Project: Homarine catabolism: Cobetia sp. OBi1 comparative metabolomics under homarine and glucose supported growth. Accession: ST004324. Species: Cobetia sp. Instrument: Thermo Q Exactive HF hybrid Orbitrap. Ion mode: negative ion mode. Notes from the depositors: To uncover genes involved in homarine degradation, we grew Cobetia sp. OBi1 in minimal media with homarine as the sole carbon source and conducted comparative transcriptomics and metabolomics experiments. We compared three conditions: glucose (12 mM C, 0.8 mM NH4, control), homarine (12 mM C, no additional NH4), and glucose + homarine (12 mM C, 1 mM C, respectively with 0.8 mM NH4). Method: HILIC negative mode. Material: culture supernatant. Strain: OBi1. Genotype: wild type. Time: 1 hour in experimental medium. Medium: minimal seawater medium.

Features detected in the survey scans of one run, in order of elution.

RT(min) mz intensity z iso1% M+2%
11.38 158.016 7.3e4 - - -
11.38 332.885 6.9e4 - - -
11.38 156.996 6.6e4 - - -
11.40 234.922 1.7e5 - - -
11.41 66.009 3.5e5 - - -
11.41 140.046 1.0e5 - - -
11.41 61.017 7.2e4 - - -
11.43 233.924 2.4e5 - - -
11.43 88.039 7.0e4 - - -
11.43 358.881 6.7e4 - - -
11.45 132.029 2.1e5 - - -
11.45 144.975 6.0e4 - - -
11.46 166.014 1.9e5 - - -
11.46 147.029 1.9e5 - - -
11.48 86.024 4.2e5 - - -
11.48 159.067 3.9e5 - - -
11.48 175.062 2.8e5 - - -
11.48 138.066 2.7e5 - - -
11.48 77.968 2.1e5 - - -
11.48 225.089 1.6e5 - - -
11.48 76.987 1.5e5 - - -
11.48 69.008 1.5e5 - - -
11.48 110.043 1.3e5 - - -
11.48 72.992 1.1e5 - - -
11.48 164.046 1.1e5 - - -
11.48 164.082 8.6e4 - - -
11.48 166.062 7.6e4 - - -
11.48 115.014 7.3e4 - - -
11.49 294.889 8.4e4 - - -
11.49 243.100 6.3e4 - - -
11.51 339.201 7.5e4 - - -
11.53 312.900 1.3e5 - - -
11.53 298.914 9.6e4 - - -
11.54 293.892 1.2e5 - - -
11.56 94.992 9.9e4 - - -
11.57 200.986 2.1e5 - - -
11.57 96.969 8.8e4 - - -
11.57 114.934 5.9e4 - - -
11.57 124.022 5.2e4 - - -
11.59 248.080 6.8e4 - - -
